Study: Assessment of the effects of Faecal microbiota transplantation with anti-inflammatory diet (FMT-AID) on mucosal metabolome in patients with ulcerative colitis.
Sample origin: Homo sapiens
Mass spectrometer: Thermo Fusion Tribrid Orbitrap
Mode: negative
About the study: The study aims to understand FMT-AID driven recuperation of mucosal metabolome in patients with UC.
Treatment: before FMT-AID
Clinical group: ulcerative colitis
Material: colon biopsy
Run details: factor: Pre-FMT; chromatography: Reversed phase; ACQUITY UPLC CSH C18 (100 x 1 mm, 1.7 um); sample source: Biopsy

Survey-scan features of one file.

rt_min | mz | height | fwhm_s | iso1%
1.91 | 128.031 | 2.1e4 | 12 | -
1.91 | 228.846 | 2.0e4 | 9 | -
1.91 | 253.827 | 1.9e4 | 11 | -
1.91 | 298.906 | 1.4e4 | 9 | -
1.91 | 314.918 | 1.2e4 | 9 | -
1.91 | 300.903 | 1.0e4 | 12 | -
1.91 | 260.816 | 8.3e3 | 7 | -
1.94 | 247.994 | 5.3e4 | 16 | -
1.94 | 247.985 | 4.3e4 | 18 | -
1.94 | 348.888 | 3.9e4 | 11 | -
1.94 | 311.883 | 3.0e4 | 7 | -
1.94 | 348.018 | 3.0e4 | 11 | -
1.94 | 350.885 | 2.7e4 | 9 | -
1.94 | 278.829 | 2.5e4 | 9 | -
1.94 | 280.826 | 2.0e4 | 7 | -
1.94 | 263.853 | 1.8e4 | 12 | -
1.94 | 372.974 | 1.7e4 | 12 | -
1.94 | 309.990 | 1.6e4 | 7 | -
1.94 | 253.982 | 1.6e4 | 12 | -
1.94 | 230.843 | 1.5e4 | 7 | -
1.94 | 337.019 | 1.5e4 | 9 | -
1.94 | 299.829 | 1.4e4 | 7 | -
1.94 | 312.912 | 1.4e4 | 11 | -
1.94 | 290.940 | 1.3e4 | 27 | -
1.94 | 202.072 | 1.3e4 | 32 | -
1.94 | 290.929 | 1.2e4 | 21 | -
1.94 | 394.956 | 1.2e4 | 14 | -
1.94 | 264.981 | 1.1e4 | 27 | -
1.94 | 315.834 | 1.0e4 | 16 | -
1.94 | 350.015 | 1.0e4 | 7 | -
1.94 | 137.035 | 7.4e3 | 27 | -
1.94 | 184.955 | 6.4e3 | 20 | -
1.97 | 227.961 | 8.8e4 | 12 | -
1.97 | 272.958 | 7.4e4 | 18 | -
1.97 | 111.009 | 5.7e4 | 28 | -
1.97 | 246.935 | 4.5e4 | 9 | -
1.97 | 358.047 | 4.1e4 | 12 | -
1.97 | 342.044 | 3.0e4 | 16 | -
1.97 | 216.985 | 3.0e4 | 21 | -
1.97 | 267.953 | 2.8e4 | 20 | -
1.97 | 128.039 | 2.3e4 | 16 | -
1.97 | 347.048 | 1.9e4 | 11 | -
1.97 | 315.050 | 1.6e4 | 9 | -
1.97 | 302.066 | 1.5e4 | 18 | -
1.97 | 409.018 | 1.0e4 | 7 | -
1.97 | 132.868 | 9.8e3 | 9 | -
1.97 | 350.063 | 8.8e3 | 7 | -
1.97 | 309.955 | 8.7e3 | 9 | -
1.97 | 140.994 | 8.4e3 | 11 | -
1.97 | 229.961 | 7.6e3 | 18 | -
1.97 | 268.963 | 7.4e3 | 11 | -
2.00 | 214.988 | 8.4e4 | 25 | -
2.00 | 128.033 | 5.3e4 | 12 | -
2.00 | 213.013 | 5.0e4 | 14 | -
2.00 | 128.051 | 4.7e4 | 12 | -
2.00 | 375.026 | 4.3e4 | 12 | -
2.00 | 264.010 | 4.0e4 | 28 | -
2.00 | 308.054 | 2.5e4 | 14 | -
2.00 | 271.006 | 1.7e4 | 9 | -
2.00 | 245.947 | 1.4e4 | 30 | -
2.00 | 234.060 | 1.1e4 | 7 | -
2.00 | 228.961 | 9.2e3 | 28 | -
2.00 | 191.015 | 8.3e3 | 18 | -
2.00 | 284.026 | 7.5e3 | 9 | -
2.03 | 325.981 | 3.0e4 | 30 | -
2.03 | 268.044 | 2.3e4 | 21 | -
2.03 | 322.940 | 1.8e4 | 32 | -
2.03 | 357.924 | 1.6e4 | 23 | -
2.03 | 340.945 | 1.3e4 | 21 | -
2.03 | 162.934 | 1.0e4 | 90 | -
2.03 | 296.999 | 1.0e4 | 87 | -
2.03 | 199.941 | 9.3e3 | 21 | -
2.03 | 290.945 | 8.2e3 | 39 | -
2.03 | 210.958 | 8.2e3 | 9 | -
2.03 | 269.941 | 8.1e3 | 18 | -
2.03 | 74.025 | 7.9e3 | 16 | -
2.06 | 244.046 | 5.1e4 | 25 | -
2.06 | 259.007 | 2.3e4 | 27 | -
2.06 | 155.010 | 2.3e4 | 37 | -
2.06 | 145.014 | 2.2e4 | 46 | -
2.06 | 267.025 | 1.8e4 | 20 | -
2.06 | 213.002 | 1.7e4 | 21 | -
2.06 | 274.972 | 1.5e4 | 25 | -
2.06 | 172.962 | 1.3e4 | 20 | -
2.06 | 287.942 | 1.2e4 | 30 | -
2.06 | 404.131 | 1.1e4 | 20 | -
2.06 | 144.030 | 1.0e4 | 64 | -
2.06 | 174.978 | 7.3e3 | 7 | -
2.09 | 91.013 | 3.8e4 | 30 | -
2.09 | 91.002 | 2.8e4 | 28 | -
2.09 | 203.946 | 1.5e4 | 35 | -
2.09 | 280.989 | 1.3e4 | 16 | -
2.09 | 201.997 | 7.2e3 | 11 | -
2.09 | 161.894 | 6.9e3 | 25 | -
2.09 | 172.061 | 6.7e3 | 16 | -
2.12 | 275.018 | 9.0e4 | 73 | -
2.12 | 242.007 | 7.6e4 | 16 | -
2.12 | 204.942 | 3.4e4 | 112 | -
2.12 | 266.028 | 3.1e4 | 25 | -
2.12 | 237.995 | 2.9e4 | 14 | -
2.12 | 271.057 | 2.1e4 | 27 | -
2.12 | 212.981 | 1.7e4 | 25 | -
2.12 | 151.023 | 1.5e4 | 14 | -
2.12 | 89.033 | 1.2e4 | 27 | -
2.12 | 248.097 | 1.1e4 | 18 | -
2.12 | 196.985 | 1.1e4 | 53 | -
2.12 | 269.024 | 1.0e4 | 11 | -
2.12 | 85.029 | 8.3e3 | 101 | -
2.12 | 158.893 | 7.0e3 | 20 | -
2.15 | 146.923 | 2.2e4 | 37 | -
2.15 | 250.979 | 2.1e4 | 28 | -
2.15 | 290.088 | 1.3e4 | 32 | -
2.15 | 277.937 | 1.2e4 | 25 | -
2.15 | 148.962 | 8.4e3 | 71 | -
2.15 | 234.963 | 8.0e3 | 16 | -
2.15 | 177.021 | 7.5e3 | 64 | -
2.15 | 236.969 | 7.2e3 | 9 | -
2.18 | 71.014 | 8.7e4 | 25 | -
2.18 | 73.029 | 5.8e4 | 21 | -
2.18 | 185.007 | 4.7e4 | 18 | -
2.18 | 244.962 | 3.9e4 | 27 | -
2.18 | 261.942 | 2.5e4 | 20 | -
2.18 | 305.932 | 2.0e4 | 23 | -
2.18 | 206.989 | 1.8e4 | 20 | -
2.18 | 98.025 | 1.4e4 | 444 | -
2.18 | 312.949 | 1.3e4 | 28 | -
2.18 | 221.078 | 1.1e4 | 9 | -
2.18 | 268.959 | 1.0e4 | 9 | -
2.18 | 234.953 | 8.1e3 | 20 | -
2.21 | 161.009 | 2.3e4 | 27 | -
2.21 | 200.972 | 1.9e4 | 23 | -
2.21 | 231.015 | 1.5e4 | 20 | -
2.21 | 255.012 | 8.7e3 | 11 | -
2.21 | 216.944 | 8.6e3 | 14 | -
2.21 | 188.888 | 8.3e3 | 126 | -
2.21 | 315.081 | 8.1e3 | 9 | -
2.21 | 103.920 | 7.8e3 | 106 | -
2.21 | 287.052 | 6.0e3 | 18 | -
2.21 | 90.908 | 5.3e3 | 12 | -
2.24 | 91.002 | 2.9e4 | 7 | -
2.24 | 361.089 | 2.8e4 | 28 | -
2.24 | 267.037 | 1.9e4 | 12 | -
2.24 | 270.985 | 1.3e4 | 12 | -
2.24 | 196.985 | 1.2e4 | 7 | -
2.24 | 360.077 | 1.2e4 | 34 | -
2.24 | 151.005 | 1.1e4 | 25 | -
2.24 | 269.053 | 1.1e4 | 14 | -
2.24 | 252.997 | 8.9e3 | 12 | -
2.24 | 291.035 | 8.9e3 | 11 | -
2.24 | 115.017 | 7.6e3 | 16 | -
2.26 | 280.984 | 3.5e4 | 14 | -
2.26 | 250.952 | 3.4e4 | 18 | -
2.26 | 205.072 | 3.4e4 | 423 | -
2.26 | 302.051 | 3.0e4 | 11 | -
2.26 | 303.060 | 2.6e4 | 9 | -
2.26 | 151.006 | 2.3e4 | 12 | -
2.26 | 287.001 | 2.3e4 | 12 | -
2.26 | 289.019 | 2.2e4 | 14 | -
2.26 | 151.029 | 1.7e4 | 20 | -
2.26 | 313.959 | 7.2e3 | 9 | -
2.26 | 348.972 | 6.7e3 | 9 | -
2.26 | 142.929 | 6.6e3 | 20 | -
2.26 | 114.056 | 6.4e3 | 25 | -
2.29 | 280.069 | 6.5e4 | 12 | -
2.29 | 152.023 | 5.2e4 | 14 | -
2.29 | 395.096 | 3.6e4 | 23 | -
2.29 | 236.004 | 2.4e4 | 21 | -
2.29 | 249.003 | 2.1e4 | 18 | -
2.29 | 108.020 | 2.0e4 | 16 | -
2.29 | 270.976 | 1.4e4 | 20 | -
2.29 | 150.018 | 1.4e4 | 16 | -
2.29 | 331.998 | 1.3e4 | 23 | -
2.32 | 204.034 | 4.8e4 | 25 | -
2.32 | 151.047 | 1.7e4 | 9 | -
2.32 | 226.016 | 1.0e4 | 20 | -
2.32 | 231.020 | 9.0e3 | 25 | -
2.32 | 207.068 | 7.7e3 | 110 | -
2.35 | 359.073 | 6.5e4 | 37 | -
2.35 | 226.928 | 1.6e4 | 119 | -
2.35 | 497.102 | 9.7e3 | 27 | -
2.35 | 98.964 | 6.8e3 | 18 | -
2.38 | 173.539 | 1.8e4 | 20 | -
2.38 | 199.981 | 1.5e4 | 27 | -
2.38 | 326.972 | 9.0e3 | 30 | -
2.38 | 360.153 | 8.7e3 | 20 | -
2.38 | 137.036 | 6.2e3 | 14 | -
2.41 | 418.097 | 1.3e4 | 30 | -
2.41 | 197.032 | 1.1e4 | 59 | -
2.41 | 273.073 | 1.0e4 | 23 | -
2.41 | 259.934 | 7.8e3 | 85 | -
2.41 | 182.046 | 7.5e3 | 25 | -
2.41 | 202.072 | 5.7e3 | 12 | -
2.44 | 164.957 | 5.4e4 | 117 | -
2.44 | 324.989 | 2.3e4 | 11 | -
2.44 | 157.014 | 2.1e4 | 14 | -
2.44 | 300.026 | 1.2e4 | 11 | -
2.44 | 329.085 | 8.1e3 | 20 | -
2.44 | 302.066 | 7.6e3 | 14 | -
2.44 | 392.977 | 7.1e3 | 7 | -
2.44 | 199.098 | 6.1e3 | 18 | -
2.47 | 312.095 | 6.1e4 | 41 | 16
2.47 | 316.042 | 4.9e4 | 12 | -
2.47 | 310.025 | 3.5e4 | 12 | -
2.47 | 383.123 | 2.5e4 | 9 | -
2.47 | 76.012 | 1.8e4 | 108 | -
2.47 | 378.012 | 1.6e4 | 11 | -
2.47 | 456.084 | 1.1e4 | 11 | -
2.47 | 327.998 | 1.1e4 | 32 | -
2.47 | 384.029 | 1.0e4 | 9 | -
2.47 | 165.040 | 9.4e3 | 57 | -
2.47 | 295.094 | 6.3e3 | 11 | -
2.47 | 172.061 | 5.9e3 | 9 | -
2.50 | 189.040 | 5.1e4 | 18 | -
2.50 | 198.038 | 4.1e4 | 18 | -
2.50 | 260.009 | 1.0e4 | 14 | -
2.50 | 196.062 | 8.6e3 | 16 | -
2.50 | 238.025 | 8.1e3 | 7 | -
2.50 | 420.977 | 7.1e3 | 7 | -
2.50 | 123.028 | 5.5e3 | 12 | -
2.50 | 209.935 | 5.1e3 | 14 | -
2.53 | 88.040 | 5.3e4 | 18 | -
2.53 | 243.055 | 1.0e4 | 14 | -
2.53 | 333.058 | 8.7e3 | 12 | -
2.56 | 374.121 | 4.5e4 | 14 | 18
2.56 | 554.124 | 3.4e4 | 21 | 23
2.56 | 110.025 | 2.1e4 | 19 | -
2.56 | 244.060 | 1.8e4 | 16 | -
2.56 | 289.058 | 1.6e4 | 9 | -
2.56 | 437.967 | 1.5e4 | 18 | -
2.56 | 342.988 | 1.2e4 | 18 | -
2.56 | 289.014 | 1.1e4 | 14 | -
2.56 | 243.021 | 1.0e4 | 14 | -
2.56 | 299.135 | 9.9e3 | 14 | -
2.59 | 360.998 | 7.7e4 | 19 | -
2.59 | 387.985 | 7.1e4 | 16 | 13
2.59 | 341.030 | 6.0e4 | 16 | -
2.59 | 357.055 | 5.8e4 | 14 | 11
2.59 | 333.094 | 5.7e4 | 18 | 18
2.59 | 319.078 | 5.5e4 | 18 | -
2.59 | 341.039 | 5.2e4 | 18 | -
2.59 | 511.143 | 2.1e4 | 12 | -
2.59 | 455.972 | 1.9e4 | 16 | -
2.59 | 389.003 | 1.8e4 | 30 | -
2.59 | 331.078 | 1.6e4 | 16 | -
2.59 | 200.056 | 1.5e4 | 30 | -
2.59 | 290.065 | 1.5e4 | 16 | -
2.59 | 333.032 | 9.9e3 | 18 | -
2.59 | 154.996 | 6.4e3 | 23 | -
2.59 | 206.968 | 5.7e3 | 48 | -
2.62 | 379.037 | 5.7e4 | 14 | -
2.62 | 91.013 | 4.3e4 | 7 | -
2.62 | 130.087 | 3.5e4 | 78 | -
2.62 | 473.074 | 2.0e4 | 11 | -
2.62 | 276.018 | 1.6e4 | 30 | -
2.62 | 269.059 | 1.4e4 | 19 | -
2.62 | 289.121 | 1.3e4 | 16 | -
2.62 | 243.103 | 1.1e4 | 16 | -
2.62 | 438.985 | 1.1e4 | 25 | -
2.62 | 260.045 | 1.0e4 | 27 | -
2.62 | 373.020 | 8.5e3 | 18 | -
2.62 | 112.987 | 7.1e3 | 35 | -
2.62 | 377.956 | 6.9e3 | 9 | -
2.62 | 166.059 | 6.3e3 | 108 | -
2.65 | 275.010 | 5.9e4 | 30 | -
2.65 | 321.015 | 5.4e4 | 32 | -
2.65 | 278.018 | 2.2e4 | 30 | -
2.65 | 289.078 | 1.7e4 | 12 | -
2.65 | 370.997 | 1.7e4 | 28 | -
2.65 | 406.105 | 1.4e4 | 27 | -
2.65 | 280.014 | 9.1e3 | 9 | -
2.65 | 101.005 | 7.8e3 | 87 | -
2.65 | 456.990 | 7.5e3 | 11 | -
2.65 | 346.006 | 6.0e3 | 16 | -
2.68 | 105.017 | 3.4e4 | 112 | -
2.68 | 173.539 | 2.9e4 | 11 | -
2.68 | 204.967 | 1.7e4 | 112 | -
2.68 | 342.997 | 1.3e4 | 14 | -
2.68 | 232.945 | 1.3e4 | 110 | -
2.68 | 284.026 | 1.3e4 | 30 | -
2.71 | 196.985 | 1.6e4 | 35 | -
2.71 | 219.078 | 1.0e4 | 12 | -
2.71 | 123.946 | 9.7e3 | 112 | -
2.71 | 234.977 | 8.7e3 | 76 | -
2.71 | 451.121 | 7.5e3 | 12 | -
2.71 | 113.061 | 6.7e3 | 16 | -
2.71 | 167.035 | 6.6e3 | 14 | -
2.71 | 137.035 | 6.3e3 | 11 | -
2.71 | 90.908 | 5.3e3 | 21 | -
2.71 | 199.936 | 4.8e3 | 14 | -
2.74 | 157.901 | 3.7e4 | 55 | -
2.74 | 146.923 | 2.6e4 | 18 | -
2.74 | 112.999 | 2.0e4 | 94 | -
2.74 | 98.964 | 8.5e3 | 71 | -
2.74 | 157.014 | 7.3e3 | 14 | -
2.74 | 199.881 | 6.4e3 | 9 | -
2.77 | 91.005 | 5.0e4 | 23 | -
2.77 | 166.015 | 2.4e4 | 101 | -
2.77 | 241.892 | 1.7e4 | 98 | -
2.77 | 88.012 | 9.9e3 | 383 | -
2.77 | 202.916 | 9.2e3 | 21 | -
2.77 | 320.886 | 8.6e3 | 69 | -
2.77 | 178.880 | 8.2e3 | 27 | -
2.77 | 187.889 | 7.8e3 | 119 | -
2.80 | 142.914 | 1.7e4 | 30 | -
2.80 | 104.021 | 1.7e4 | 103 | -
2.80 | 205.933 | 1.7e4 | 121 | -
2.80 | 143.071 | 1.3e4 | 243 | -
2.80 | 73.970 | 1.1e4 | 263 | -
2.80 | 168.981 | 9.8e3 | 110 | -
2.80 | 147.066 | 7.5e3 | 23 | -
2.80 | 102.933 | 7.3e3 | 48 | -
2.83 | 88.988 | 8.4e4 | 110 | -
2.83 | 72.993 | 5.4e4 | 128 | -
2.83 | 186.904 | 3.2e4 | 32 | -
2.83 | 118.998 | 1.4e4 | 106 | -
2.83 | 89.015 | 1.3e4 | 44 | -
2.83 | 155.874 | 1.1e4 | 50 | -
2.83 | 142.953 | 1.1e4 | 51 | -
2.83 | 100.004 | 8.9e3 | 229 | -
2.83 | 114.056 | 7.0e3 | 21 | -
2.83 | 303.981 | 6.8e3 | 18 | -
2.83 | 176.875 | 5.2e3 | 18 | -
2.86 | 91.013 | 4.3e4 | 16 | -
2.86 | 174.023 | 2.9e4 | 23 | -
2.86 | 242.011 | 2.9e4 | 21 | -
2.86 | 173.007 | 2.2e4 | 101 | -
2.86 | 283.903 | 1.5e4 | 94 | -
2.86 | 281.950 | 1.2e4 | 19 | -
2.86 | 359.853 | 9.9e3 | 67 | -
2.86 | 159.103 | 9.4e3 | 67 | -
2.86 | 248.910 | 7.7e3 | 96 | -
2.86 | 237.092 | 7.3e3 | 7 | -
2.86 | 208.054 | 6.2e3 | 44 | -
2.86 | 132.075 | 5.5e3 | 11 | -
2.89 | 356.831 | 1.2e4 | 71 | -
2.89 | 285.073 | 1.0e4 | 27 | -
2.89 | 283.913 | 9.0e3 | 106 | -
2.89 | 309.880 | 7.9e3 | 60 | -
2.89 | 235.945 | 7.8e3 | 11 | -
2.89 | 126.905 | 7.7e3 | 43 | -
2.89 | 75.001 | 7.4e3 | 66 | -
2.89 | 130.033 | 6.2e3 | 12 | -
2.89 | 333.896 | 5.4e3 | 21 | -
2.91 | 198.936 | 6.4e4 | 115 | -
2.91 | 303.084 | 4.8e4 | 25 | 14
2.91 | 91.013 | 4.1e4 | 11 | -
2.91 | 142.996 | 2.9e4 | 113 | -
2.91 | 112.999 | 2.1e4 | 25 | -
2.91 | 171.027 | 2.0e4 | 14 | -
2.91 | 247.963 | 8.7e3 | 7 | -
2.91 | 188.933 | 6.7e3 | 23 | -
2.91 | 195.051 | 6.4e3 | 53 | -
2.91 | 312.949 | 5.6e3 | 14 | -
2.91 | 232.932 | 5.3e3 | 23 | -
2.94 | 90.994 | 4.4e4 | 14 | -
2.94 | 268.071 | 2.2e4 | 21 | -
2.94 | 350.072 | 1.8e4 | 32 | -
2.94 | 420.841 | 9.4e3 | 71 | -
2.94 | 232.998 | 8.8e3 | 11 | -
2.94 | 311.834 | 8.6e3 | 71 | -
2.97 | 179.936 | 2.5e4 | 129 | -
2.97 | 196.985 | 1.3e4 | 28 | -
2.97 | 336.060 | 9.5e3 | 14 | -
2.97 | 196.941 | 9.3e3 | 92 | -
2.97 | 387.023 | 9.0e3 | 16 | -
2.97 | 150.026 | 9.0e3 | 90 | -
2.97 | 325.066 | 7.9e3 | 20 | -
2.97 | 221.030 | 7.6e3 | 12 | -
2.97 | 461.979 | 7.6e3 | 21 | -
2.97 | 180.900 | 7.4e3 | 35 | -
2.97 | 286.970 | 7.0e3 | 28 | -
2.97 | 161.009 | 6.9e3 | 14 | -
2.97 | 267.121 | 6.4e3 | 16 | -
2.97 | 294.984 | 5.3e3 | 9 | -
3.00 | 411.996 | 2.9e4 | 27 | -
3.00 | 291.865 | 1.5e4 | 67 | -
3.00 | 248.919 | 1.4e4 | 112 | -
3.00 | 328.090 | 1.3e4 | 44 | -
3.00 | 143.933 | 1.2e4 | 108 | -
3.00 | 307.856 | 6.7e3 | 58 | -
3.00 | 326.057 | 6.0e3 | 12 | -
3.00 | 267.026 | 5.2e3 | 12 | -
3.03 | 397.032 | 2.7e4 | 34 | -
3.03 | 365.041 | 1.3e4 | 34 | -
3.03 | 237.908 | 1.1e4 | 106 | -
3.03 | 325.032 | 9.8e3 | 32 | -
3.03 | 365.051 | 9.1e3 | 37 | -
3.03 | 385.010 | 8.1e3 | 16 | -
3.03 | 127.004 | 5.7e3 | 18 | -
3.03 | 167.035 | 5.2e3 | 18 | -
3.06 | 403.049 | 2.7e4 | 30 | -
3.06 | 205.936 | 2.5e4 | 122 | -
3.06 | 330.069 | 1.9e4 | 23 | -
3.06 | 305.047 | 1.3e4 | 23 | -
3.06 | 535.155 | 8.0e3 | 12 | -
3.06 | 385.868 | 7.8e3 | 66 | -
3.06 | 479.984 | 7.4e3 | 18 | -
3.06 | 77.013 | 5.3e3 | 43 | -
3.09 | 91.013 | 4.6e4 | 18 | -
3.09 | 347.059 | 1.2e4 | 82 | -
